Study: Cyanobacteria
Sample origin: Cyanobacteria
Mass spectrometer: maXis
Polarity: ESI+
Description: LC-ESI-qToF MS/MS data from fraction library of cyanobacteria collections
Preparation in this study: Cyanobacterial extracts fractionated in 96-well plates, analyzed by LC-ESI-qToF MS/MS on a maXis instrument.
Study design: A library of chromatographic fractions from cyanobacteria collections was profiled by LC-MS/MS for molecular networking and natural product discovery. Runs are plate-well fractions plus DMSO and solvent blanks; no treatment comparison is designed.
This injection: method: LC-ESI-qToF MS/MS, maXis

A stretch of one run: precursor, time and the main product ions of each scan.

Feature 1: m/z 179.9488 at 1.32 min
100.9334,105;
101.0035,999;
101.1134,55;
102.0068,75;
103.0011,110;
111.0042,61;
113.9637,61;
118.9437,89;
132.0512,61;
134.9543,58;
134.9878,88;
138.9990,77;
139.9674,71;
141.0076,78;
141.9607,88;
141.9783,74;
143.0712,80;
148.0026,88;
159.9607,75;
162.9727,143;
163.9370,56

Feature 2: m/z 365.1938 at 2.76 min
105.0713,71;
111.0434,114;
149.0616,59;
215.1048,58;
231.1344,57;
235.1445,69;
275.1335,58;
279.1225,65;
308.9719,71;
317.1700,75;
321.0973,57;
329.1712,112;
331.1894,76;
345.1719,55;
346.1699,68;
347.1320,61;
347.1852,66;
362.6891,61;
363.1456,68;
363.1768,177;
363.2147,57;
365.1944,999

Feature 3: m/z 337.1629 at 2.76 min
128.0634,151;
131.0832,135;
151.0760,151;
151.1154,91;
157.9258,104;
191.0634,93;
195.0938,135;
205.0841,131;
235.0743,93;
239.1009,93;
257.0947,99;
275.1930,114;
278.1093,103;
285.1475,136;
291.1212,141;
305.0062,165;
306.0105,146;
312.1521,99;
321.1628,151;
335.0576,265;
335.1485,261;
337.1613,999

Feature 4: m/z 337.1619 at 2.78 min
147.0447,145;
151.0713,166;
163.1097,110;
165.0897,124;
205.0849,155;
217.1193,158;
219.1004,191;
247.0863,102;
257.9880,124;
277.0998,165;
277.9797,122;
287.1661,104;
291.1193,135;
300.2810,153;
303.1578,155;
305.1818,137;
306.0163,114;
319.1511,168;
321.1648,244;
335.0590,373;
335.1430,132;
337.1606,999

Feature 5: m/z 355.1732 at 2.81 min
191.1085,90;
195.1018,121;
209.1189,103;
223.0909,129;
237.1094,171;
247.1284,116;
250.1159,109;
251.1241,96;
260.1255,75;
277.1010,78;
277.1347,94;
279.1200,135;
287.1663,83;
295.1152,184;
303.1595,90;
309.1336,170;
319.1438,78;
335.1508,82;
337.1611,176;
353.1572,242;
353.2315,87;
355.1721,999

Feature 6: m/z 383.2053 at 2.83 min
105.0712,18;
111.0440,22;
135.0409,18;
137.0580,20;
195.1002,34;
223.0944,73;
223.1318,34;
251.1238,18;
263.1223,19;
290.1482,29;
307.1535,54;
327.1633,31;
329.1715,20;
335.1453,23;
337.1619,99;
338.1648,52;
345.1637,35;
347.1814,55;
363.1757,39;
365.1917,105;
381.1886,374;
383.2039,999

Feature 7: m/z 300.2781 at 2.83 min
100.0794,80;
107.0497,82;
111.1153,79;
119.0882,85;
140.0474,85;
140.1418,79;
151.0372,82;
200.0945,105;
224.1270,114;
235.1658,228;
241.0405,82;
247.0659,161;
252.1723,79;
263.1257,102;
264.1298,123;
264.1643,120;
273.0027,177;
274.0109,224;
280.1625,124;
281.1495,123;
283.1791,80;
300.2772,999

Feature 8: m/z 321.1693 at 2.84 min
121.0643,169;
151.0764,153;
191.1072,153;
207.0995,267;
239.1170,178;
243.0779,150;
257.1517,223;
259.1675,216;
275.9877,362;
277.1810,153;
277.9836,317;
287.1649,150;
288.9983,382;
290.9953,155;
303.1573,236;
304.0197,501;
305.0119,292;
305.1748,693;
319.0455,999;
319.1493,311;
319.2222,150;
321.1687,410

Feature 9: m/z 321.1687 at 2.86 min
95.0480,184;
113.0602,173;
119.0857,156;
123.0444,134;
151.0751,153;
173.1341,138;
179.0748,132;
193.1201,212;
221.1187,166;
243.1711,143;
275.9879,194;
277.9870,186;
287.1651,212;
290.9948,163;
303.0133,153;
303.1595,355;
305.0177,151;
305.1754,374;
306.0184,168;
319.0435,999;
319.1507,400;
321.1668,547

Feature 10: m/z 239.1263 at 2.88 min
109.0689,66;
145.0945,57;
153.1282,61;
161.0921,96;
162.9718,135;
168.0936,61;
171.0298,62;
173.1340,63;
177.0856,79;
179.1049,74;
182.0554,66;
183.0288,63;
183.0726,61;
189.0495,64;
193.1183,104;
195.1011,63;
195.1509,102;
199.0796,112;
219.1375,65;
221.1165,179;
237.1085,227;
239.1259,999

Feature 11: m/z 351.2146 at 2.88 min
147.0821,73;
148.0509,72;
161.1332,105;
162.0566,70;
171.0818,80;
179.0640,88;
185.1377,82;
195.1044,103;
204.0694,100;
209.1154,111;
209.1384,79;
223.1311,110;
249.1096,84;
259.1667,70;
275.0938,87;
275.1950,140;
292.2357,88;
307.1243,72;
313.1373,82;
333.2074,124;
349.1978,702;
351.2138,999

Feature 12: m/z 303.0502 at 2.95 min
133.0972,11;
168.0648,10;
194.0801,12;
195.0901,11;
196.0946,12;
209.1112,21;
224.1323,10;
232.1450,10;
246.9824,19;
249.1458,11;
260.9708,13;
262.9643,16;
273.0020,306;
273.1235,10;
274.0086,255;
275.0019,300;
276.0070,179;
277.0110,30;
287.1647,22;
288.0275,12;
288.1665,10;
303.0492,999

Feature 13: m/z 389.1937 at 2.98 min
107.0489,263;
117.0736,252;
129.0699,204;
149.0248,228;
165.1221,266;
173.0738,244;
195.1009,290;
205.0829,209;
207.0991,223;
273.1841,225;
277.2172,204;
291.1886,225;
299.1192,215;
311.1613,261;
339.1835,242;
341.1363,231;
345.1680,201;
355.2020,296;
371.2295,250;
373.1980,274;
387.1766,980;
389.1948,999

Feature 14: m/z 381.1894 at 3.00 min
133.0645,112;
135.0789,124;
137.0593,89;
149.0952,89;
163.1144,108;
205.0878,117;
231.0990,94;
237.1124,109;
263.1312,90;
267.1200,111;
275.1221,101;
277.1396,130;
305.1373,115;
335.1445,161;
336.1501,123;
337.1632,127;
347.1784,123;
362.1678,95;
363.1777,308;
365.1927,221;
379.1713,421;
381.1865,999

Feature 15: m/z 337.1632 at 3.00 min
151.0739,80;
179.0667,140;
185.0970,66;
205.0807,79;
207.1033,58;
229.1225,77;
233.1144,62;
245.1159,61;
247.1333,72;
290.9954,173;
291.1206,153;
292.0031,250;
293.1753,74;
303.1601,70;
304.1655,127;
305.0101,337;
306.0183,175;
321.1720,71;
335.0578,999;
335.1443,98;
335.1866,68;
337.1609,324

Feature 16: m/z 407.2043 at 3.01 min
131.0868,140;
191.0661,109;
193.0823,121;
211.0951,274;
220.1091,129;
221.1141,128;
235.0902,167;
261.1170,137;
273.1793,121;
275.2024,118;
278.1481,161;
291.1891,118;
315.1682,125;
359.1488,224;
361.1635,165;
369.1785,137;
389.1789,153;
389.2036,139;
391.2058,121;
392.2193,126;
405.1884,455;
407.2028,999

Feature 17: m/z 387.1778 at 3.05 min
109.0660,164;
115.0602,123;
119.0861,117;
131.0838,178;
135.1167,210;
143.1140,115;
163.0794,306;
183.0827,123;
204.1064,121;
206.1251,149;
225.0916,113;
255.1613,123;
285.1395,183;
289.1849,136;
319.2221,211;
335.2182,198;
337.2325,225;
341.1373,128;
343.1019,115;
353.0949,111;
385.1630,162;
387.1780,999

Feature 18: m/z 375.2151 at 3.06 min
105.0698,145;
121.0693,116;
139.0458,110;
149.0945,192;
171.1046,108;
175.0848,112;
196.1308,117;
200.1621,123;
210.1383,114;
253.1022,121;
257.1916,127;
261.1891,114;
263.1225,144;
277.1707,123;
277.2155,145;
279.1646,125;
293.2086,151;
299.1931,140;
307.1938,158;
373.1620,227;
373.2013,203;
375.2133,999

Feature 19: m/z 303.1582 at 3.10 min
125.0943,614;
139.1138,391;
147.0795,999;
150.0652,344;
161.0632,385;
161.1432,364;
175.1118,385;
183.0691,351;
193.1182,358;
205.0941,398;
224.1469,358;
231.1422,364;
241.1224,351;
269.1548,500;
272.9947,351;
283.0730,364;
287.1648,520;
301.1270,526;
301.1385,459;
301.1834,358;
301.2190,351;
303.1557,405

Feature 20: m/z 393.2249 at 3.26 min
122.1030,96;
131.0840,103;
177.0912,110;
181.1254,112;
195.0993,96;
199.1245,110;
207.1002,248;
216.1001,114;
229.1234,166;
235.1315,122;
246.0939,96;
247.1351,112;
267.1184,229;
271.1630,139;
287.1606,104;
289.1783,96;
345.1686,191;
347.1902,200;
375.2200,123;
391.2090,999;
391.2484,129;
393.2228,906

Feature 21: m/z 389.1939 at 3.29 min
105.0710,300;
131.0869,197;
143.0808,190;
191.0676,284;
195.1066,187;
201.1461,244;
203.1082,325;
215.1071,259;
229.1225,253;
271.1764,325;
285.1472,309;
287.1193,269;
299.1999,262;
341.1416,250;
342.1310,209;
344.1463,212;
345.1624,250;
355.1898,209;
357.1647,219;
372.1893,234;
373.2029,471;
389.1941,999

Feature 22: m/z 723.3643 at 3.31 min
181.0540,173;
208.1016,249;
211.0657,544;
223.0619,201;
229.0751,336;
237.0794,182;
241.0741,331;
261.1461,211;
263.1315,173;
293.1017,223;
323.1113,300;
347.1834,376;
349.1934,289;
363.1461,251;
365.1925,999;
366.1985,351;
377.2295,184;
379.1705,286;
379.2085,196;
381.1846,332;
383.2004,194;
397.1833,469

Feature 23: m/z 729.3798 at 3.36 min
137.0954,102;
147.0790,97;
207.0998,220;
208.1005,96;
217.0811,117;
229.0789,466;
253.0705,99;
283.1268,102;
319.1480,121;
347.1824,109;
365.1938,988;
366.1957,158;
367.2008,121;
369.1634,119;
386.1677,105;
387.1757,999;
388.1839,262;
389.1918,627;
390.1970,139;
391.2087,209;
393.2235,113;
407.1968,97

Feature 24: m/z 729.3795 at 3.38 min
205.0864,115;
207.0991,551;
229.0824,277;
245.0667,118;
261.1401,150;
283.1209,148;
291.1941,111;
327.1525,110;
333.2013,171;
347.1775,126;
353.1675,129;
365.1925,709;
366.1950,149;
369.1682,176;
383.1948,110;
387.1772,895;
388.1752,263;
389.1903,999;
390.1906,225;
391.2102,346;
393.2151,108;
407.2053,108

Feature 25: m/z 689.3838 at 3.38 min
165.0515,30;
187.0729,29;
205.0822,29;
207.0988,333;
208.1027,44;
247.1311,35;
260.1353,34;
261.1448,65;
301.1400,94;
319.1503,107;
331.1602,40;
331.1858,42;
347.1829,981;
348.1858,153;
349.1959,197;
351.2130,44;
363.1483,32;
363.1760,29;
365.1939,999;
366.1976,138;
367.2019,53;
689.3809,34

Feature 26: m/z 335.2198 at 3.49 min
131.0854,99;
143.0829,119;
149.0623,106;
159.1173,57;
171.1208,57;
187.1461,57;
193.0813,77;
195.1285,57;
217.1222,68;
241.1268,71;
241.1577,77;
247.1699,93;
248.1698,81;
263.1212,89;
271.1075,66;
271.1851,92;
273.1884,84;
291.1926,61;
299.1968,89;
317.2159,80;
333.2016,999;
335.2197,912

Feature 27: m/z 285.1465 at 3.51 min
105.0723,115;
107.0826,105;
109.1041,141;
121.1021,103;
127.0720,101;
131.0922,180;
145.0249,107;
149.0259,122;
149.1328,120;
151.1129,97;
153.0198,107;
154.1346,101;
155.0919,111;
168.9564,99;
169.1251,99;
175.1100,164;
219.1769,103;
247.1658,168;
249.1440,101;
251.1979,166;
265.1794,999;
285.1436,317

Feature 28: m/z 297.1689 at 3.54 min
91.0543,26;
95.0869,31;
125.0941,34;
127.0795,26;
127.1115,25;
133.1005,38;
147.1152,29;
155.0664,37;
165.0900,53;
169.0573,25;
173.1078,25;
179.1411,25;
183.1149,33;
213.1639,34;
221.1111,32;
261.1816,39;
277.2147,73;
279.1955,336;
279.2321,32;
280.1971,76;
281.1966,41;
297.1671,999

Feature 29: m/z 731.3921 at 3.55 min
191.0679,130;
199.0732,62;
231.0966,109;
235.1309,124;
247.1301,107;
257.1035,146;
331.1870,62;
343.1504,118;
347.1774,62;
365.1928,359;
366.1980,93;
367.2093,344;
368.2108,105;
377.2284,72;
385.2061,57;
387.1371,76;
387.1761,80;
389.1921,999;
390.1939,264;
391.2090,406;
392.2152,82;
393.2161,62

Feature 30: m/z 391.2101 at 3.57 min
151.0363,124;
179.0654,83;
191.0674,272;
192.0677,66;
193.0833,65;
201.0892,264;
231.1004,117;
245.1158,86;
247.1306,999;
248.1323,199;
285.1462,72;
303.1173,98;
317.1714,76;
343.1507,208;
345.1659,155;
347.1833,95;
355.1855,87;
357.2001,131;
358.2004,86;
373.1940,74;
389.1903,109;
391.2081,506

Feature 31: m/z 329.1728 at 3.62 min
91.0541,116;
98.9841,93;
117.0692,126;
125.0936,126;
133.1006,145;
143.0839,125;
171.1179,95;
217.1587,197;
219.1811,95;
229.0771,145;
233.1485,120;
235.1728,136;
251.1626,123;
263.2030,96;
274.1880,102;
275.1998,222;
276.1992,213;
309.1981,95;
313.1787,127;
314.1945,95;
327.1902,130;
329.1724,999

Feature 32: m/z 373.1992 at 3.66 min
105.0669,65;
155.1024,60;
191.0682,123;
191.1074,57;
216.1499,90;
229.1209,222;
230.1230,88;
246.1232,113;
270.1598,77;
275.1221,58;
275.2021,80;
286.1532,93;
287.1231,74;
315.1476,68;
325.1411,177;
327.1577,207;
328.1639,65;
329.1733,80;
355.1866,108;
357.2023,71;
371.1853,185;
373.1998,999

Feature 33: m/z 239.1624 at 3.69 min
111.0420,45;
118.9480,43;
127.0734,43;
129.0699,44;
131.0969,47;
141.0714,44;
142.0684,45;
147.1226,43;
151.1124,80;
153.0692,54;
161.0968,43;
161.1333,44;
173.1393,49;
174.0414,50;
183.1178,53;
185.0511,46;
185.1351,82;
186.0868,48;
195.1427,75;
205.1171,79;
237.1466,66;
239.1628,999

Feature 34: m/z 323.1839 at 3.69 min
97.9663,63;
105.0331,67;
107.0555,66;
121.0650,82;
123.1167,102;
125.0986,159;
132.0946,63;
137.0965,63;
153.1308,69;
167.0398,83;
170.0656,66;
205.0980,68;
206.9826,64;
210.0692,64;
247.1754,64;
257.0341,72;
267.1605,71;
306.2171,100;
321.1631,83;
321.2057,92;
321.2388,93;
323.1813,999

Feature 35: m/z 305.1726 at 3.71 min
116.0293,83;
121.0671,93;
123.0416,86;
131.0845,108;
135.0773,94;
155.0824,82;
157.0973,138;
165.0514,113;
168.0703,85;
204.1103,80;
205.1369,90;
206.9767,85;
211.1365,82;
218.1271,999;
219.1317,162;
221.0934,82;
239.1692,88;
240.1791,82;
287.1951,91;
303.1586,151;
303.2290,126;
305.1709,250

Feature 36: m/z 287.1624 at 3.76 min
107.0834,99;
133.1005,97;
137.1024,132;
143.0815,99;
144.1004,97;
145.0657,105;
147.0799,145;
151.0664,94;
156.0629,99;
157.0615,109;
163.0385,97;
174.1409,122;
183.0368,103;
205.2053,95;
207.0964,109;
223.1399,153;
241.1237,95;
243.1894,113;
267.0886,117;
267.1179,151;
269.2135,143;
287.1620,999

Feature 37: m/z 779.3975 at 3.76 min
119.0890,14;
209.0778,13;
221.1152,14;
229.0591,11;
297.1876,11;
319.1501,26;
357.1967,12;
365.1938,236;
366.1957,54;
367.2079,34;
391.2123,27;
409.1639,13;
413.1941,27;
415.2094,13;
416.2189,22;
437.1935,999;
437.3977,11;
438.1970,292;
439.1973,32;
439.2619,12;
453.1637,12;
465.2233,11

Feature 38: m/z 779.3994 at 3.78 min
166.0969,23;
173.0170,22;
221.1136,24;
319.1478,57;
357.1965,16;
365.1927,359;
365.2626,18;
366.1963,58;
367.1995,23;
367.2458,23;
369.1750,19;
391.2044,19;
393.2309,27;
409.1894,17;
413.1879,35;
415.2043,33;
416.2099,23;
425.2076,22;
437.1927,999;
438.1972,267;
439.1994,68;
440.2557,16

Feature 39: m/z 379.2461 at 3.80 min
107.0970,54;
135.0801,81;
163.1096,43;
211.0681,44;
226.1047,45;
239.1252,45;
247.1763,58;
249.1408,78;
259.1304,76;
265.1049,44;
267.1015,44;
277.1427,80;
285.0956,44;
305.1772,67;
309.1710,71;
319.0974,47;
345.2060,65;
347.1871,45;
348.2313,50;
365.3560,48;
377.2342,166;
379.2442,999

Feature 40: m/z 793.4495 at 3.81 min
205.0798,17;
215.0418,14;
243.0342,17;
303.1353,24;
331.1890,17;
373.1191,16;
375.2111,17;
377.2370,21;
379.2439,320;
380.2505,55;
381.2205,17;
381.2601,40;
385.1473,18;
391.2057,17;
425.2134,28;
435.7204,17;
437.1927,999;
438.1959,355;
439.1967,58;
440.2047,19;
453.1652,19;
454.1743,17

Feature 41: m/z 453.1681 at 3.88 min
136.0465,39;
166.1331,39;
171.0089,40;
173.0162,47;
183.1203,44;
202.1633,42;
209.1355,42;
231.0999,38;
233.1314,39;
239.1613,999;
240.1648,126;
257.1712,46;
265.1829,41;
279.0858,39;
301.1153,49;
310.2070,39;
311.2981,42;
358.1868,39;
373.2002,39;
377.2326,46;
417.2309,50;
451.2364,80

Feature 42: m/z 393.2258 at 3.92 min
135.0423,94;
149.0591,94;
149.1013,92;
151.0357,111;
191.0671,276;
192.0719,90;
193.0833,148;
205.0824,148;
235.1304,999;
236.1337,133;
247.1296,146;
250.1537,147;
287.1582,127;
288.1633,101;
289.1777,210;
299.1983,94;
303.1205,145;
347.1821,545;
348.1840,255;
357.2028,85;
359.2176,113;
393.2238,455

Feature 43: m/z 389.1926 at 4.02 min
137.0580,101;
149.0210,211;
151.0385,530;
187.0729,118;
191.0645,114;
191.1071,104;
192.1081,122;
193.0849,111;
195.1062,118;
199.0728,140;
231.1003,94;
246.1186,135;
247.1314,150;
251.0859,107;
263.1632,101;
285.1046,155;
303.1203,999;
304.1231,240;
317.0052,87;
344.1548,90;
357.2024,243;
387.2867,96

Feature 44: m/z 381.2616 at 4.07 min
102.0702,70;
109.1011,73;
147.0798,71;
165.0484,128;
181.1032,67;
183.1122,70;
201.1289,89;
206.1329,70;
218.1998,77;
219.1772,67;
221.1466,69;
263.2353,67;
275.9856,69;
297.2185,67;
301.1773,120;
305.1742,128;
321.1349,75;
357.1967,73;
378.2390,90;
379.1949,136;
379.2426,209;
381.2601,999

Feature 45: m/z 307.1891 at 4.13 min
107.0446,85;
151.0811,54;
165.0520,80;
177.1266,54;
181.1247,57;
199.1440,54;
205.1172,110;
206.1285,999;
207.0978,60;
207.1303,65;
219.1373,66;
230.9546,74;
233.1109,61;
247.1314,150;
249.1807,75;
261.1467,99;
261.2404,57;
273.1797,55;
289.1755,59;
291.1938,208;
305.1618,174;
307.1889,436

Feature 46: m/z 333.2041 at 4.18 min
107.0468,108;
129.0674,124;
133.0752,93;
141.0689,84;
143.0829,108;
145.0992,91;
147.0816,112;
149.0602,97;
175.1193,94;
187.1523,105;
189.1621,162;
191.1430,91;
193.0862,84;
243.1378,82;
244.1395,178;
263.1979,83;
299.2006,260;
315.1896,275;
317.2079,211;
331.1094,126;
331.1863,303;
333.2038,999

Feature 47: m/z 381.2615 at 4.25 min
147.0781,81;
147.1201,83;
153.0051,83;
162.1023,92;
177.1294,87;
178.1002,87;
205.0828,78;
207.1035,181;
211.2014,79;
221.1112,116;
223.0687,98;
235.1688,83;
239.0824,81;
255.0657,108;
266.0555,78;
302.1973,78;
306.1891,97;
307.1846,145;
321.1483,94;
323.1542,79;
379.2411,119;
381.2617,999

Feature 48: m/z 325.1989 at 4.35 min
111.1177,77;
127.0406,76;
129.0724,79;
147.1229,80;
151.0743,79;
169.1026,90;
207.0575,71;
217.1640,73;
237.0931,67;
237.1881,76;
249.1485,76;
267.2605,89;
268.1346,66;
282.1471,66;
285.2836,74;
291.1978,69;
297.1955,74;
305.1436,79;
322.2474,98;
323.1813,134;
323.2240,122;
325.1977,999

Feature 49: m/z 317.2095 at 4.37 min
117.0824,19;
125.0345,17;
141.0646,19;
145.0974,18;
165.0921,20;
165.1269,32;
184.9675,17;
185.1269,18;
195.0985,38;
199.1524,22;
201.1656,18;
223.1702,19;
279.2312,116;
297.1830,24;
297.2403,24;
299.2020,42;
300.2058,21;
301.1834,22;
315.1027,28;
315.1903,39;
315.2242,62;
317.2093,999

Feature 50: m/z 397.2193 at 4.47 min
179.1509,81;
181.0204,91;
201.0021,78;
210.1499,85;
211.0964,115;
211.1523,87;
217.0686,79;
249.1443,107;
265.1391,127;
267.1326,88;
279.0860,79;
291.1677,76;
315.2094,85;
317.2076,903;
318.2152,411;
319.2206,100;
367.1055,119;
379.1409,87;
394.2219,87;
395.2362,163;
395.2946,96;
397.2205,999

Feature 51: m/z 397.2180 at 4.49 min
105.0719,67;
119.0875,59;
138.0690,59;
177.0872,69;
177.1428,60;
189.0442,61;
249.1397,69;
265.1392,166;
269.1747,59;
277.2417,62;
299.1951,102;
300.1988,88;
317.1715,103;
317.2079,999;
318.2131,250;
323.1657,71;
327.1240,65;
358.1646,58;
361.2304,71;
388.2241,60;
395.2378,287;
397.2190,607

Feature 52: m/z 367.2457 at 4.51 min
109.1065,95;
117.0565,78;
151.0765,87;
155.1050,87;
164.0876,93;
179.0686,101;
179.1071,80;
185.0459,82;
193.0819,186;
194.1306,190;
195.1006,440;
196.0973,88;
207.0959,134;
212.0935,96;
223.1345,471;
249.1949,132;
257.1845,85;
291.2315,90;
311.1582,87;
349.2314,224;
365.1862,100;
367.2463,999

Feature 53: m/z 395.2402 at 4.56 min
95.0863,95;
107.0499,125;
115.0732,90;
119.0871,123;
121.1024,119;
137.0538,90;
235.1295,298;
266.1436,113;
270.1685,103;
316.2234,92;
317.2085,999;
318.2111,203;
319.2229,175;
334.1629,92;
345.2440,99;
357.1712,92;
361.2355,238;
378.2777,93;
393.2061,263;
393.2503,123;
393.3034,97;
395.2383,251

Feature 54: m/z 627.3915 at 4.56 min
155.0976,126;
185.0216,128;
287.1971,134;
315.1588,247;
317.2073,667;
321.1655,128;
330.1755,247;
331.1523,191;
331.1876,210;
332.1912,178;
333.1720,423;
333.2036,999;
334.2066,243;
337.2292,143;
339.1894,234;
345.1848,132;
351.1804,156;
359.2212,143;
373.1317,128;
384.7540,128;
571.2453,128;
627.3975,217

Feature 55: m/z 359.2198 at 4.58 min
101.9316,69;
107.0848,83;
111.1217,73;
129.0753,72;
141.0773,65;
152.1154,79;
153.1308,65;
155.0727,74;
159.0835,65;
169.0990,120;
173.1330,65;
206.1321,93;
211.1235,65;
215.1563,79;
277.2141,80;
293.2440,83;
315.1556,153;
339.1397,69;
343.2313,104;
357.2009,151;
357.2604,75;
359.2178,999

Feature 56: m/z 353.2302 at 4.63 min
121.0650,72;
139.1139,78;
142.1608,76;
167.1444,64;
182.1038,74;
195.1092,95;
212.0671,65;
215.0657,64;
223.1026,65;
255.1709,71;
259.2070,62;
275.2074,65;
277.1820,73;
291.1699,69;
293.1497,85;
294.1490,62;
309.1844,64;
315.1776,80;
351.1922,80;
351.2166,100;
351.2861,82;
353.2295,999

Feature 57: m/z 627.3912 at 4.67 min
183.1472,100;
203.0557,107;
211.0423,107;
241.0651,100;
299.1957,113;
316.1627,158;
317.2075,440;
319.1964,104;
319.2311,111;
331.1794,155;
332.1888,149;
333.2011,999;
334.2049,213;
339.1923,295;
340.1939,164;
351.2152,131;
355.1911,111;
359.2175,151;
395.2865,109;
429.1982,104;
443.2264,107;
627.3831,209

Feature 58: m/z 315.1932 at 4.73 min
95.0875,123;
109.0981,96;
121.1023,115;
127.1125,65;
135.0179,61;
137.0583,62;
147.1140,65;
163.1455,62;
166.1358,67;
175.1459,68;
187.1172,66;
217.1951,151;
229.0771,67;
235.2067,173;
253.2171,110;
261.1217,63;
265.2123,61;
278.2289,67;
279.2290,87;
282.1800,67;
299.1998,107;
315.1928,999

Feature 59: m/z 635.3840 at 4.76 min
195.0708,179;
211.0682,278;
229.0765,177;
230.0817,221;
239.1060,160;
257.0998,204;
261.1137,141;
271.1015,171;
279.1273,506;
291.1208,139;
297.1340,240;
307.1624,236;
309.1324,213;
325.1764,183;
331.1606,236;
333.1912,139;
343.1761,145;
351.1981,169;
353.2290,999;
355.1878,152;
365.2312,175;
433.2256,173

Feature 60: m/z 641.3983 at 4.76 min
205.1181,104;
217.0844,47;
227.1044,103;
231.0969,68;
246.1586,333;
247.1613,82;
267.1319,57;
268.1372,138;
269.1406,46;
285.1426,51;
305.1297,55;
315.1896,46;
331.1870,136;
332.1874,51;
333.2040,999;
334.2064,264;
335.1806,79;
335.2155,70;
353.2307,600;
354.2293,102;
355.1862,548;
356.1895,131

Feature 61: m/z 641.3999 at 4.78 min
159.0737,31;
187.1125,49;
227.1528,76;
231.1532,30;
246.2132,254;
247.2166,67;
263.2181,45;
267.1941,37;
268.2016,184;
278.2173,55;
285.2047,38;
297.2030,36;
331.2600,129;
332.2563,48;
333.2789,999;
334.2822,110;
335.2639,59;
353.3093,76;
354.3122,40;
355.2655,327;
356.2678,109;
359.3055,46

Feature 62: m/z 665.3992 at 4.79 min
141.1243,50;
145.0528,63;
227.1525,111;
229.1333,54;
238.1552,54;
268.2015,132;
285.2104,49;
305.2415,46;
311.2331,51;
316.0992,50;
333.2776,98;
337.2468,79;
353.2490,56;
353.3075,134;
355.2644,999;
356.2667,256;
357.2764,60;
359.0400,51;
359.2969,127;
377.3176,83;
379.3447,60;
382.2919,73

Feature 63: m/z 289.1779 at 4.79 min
109.1292,283;
121.1272,150;
127.1410,140;
143.1197,140;
155.1416,999;
156.1426,300;
160.1653,203;
169.1575,178;
173.1615,215;
181.1710,143;
205.2414,323;
209.2009,160;
231.1700,163;
233.1434,208;
239.1514,198;
241.0482,158;
245.1914,140;
251.2579,661;
252.2604,198;
273.2771,240;
275.2623,165;
287.2285,140
